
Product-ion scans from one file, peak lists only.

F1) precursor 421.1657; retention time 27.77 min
193.0865/3 | 297.0410/3 | 299.1291/31 | 300.1244/6 | 309.0399/8 | 310.0441/2 | 352.0942/1 | 421.1646/100
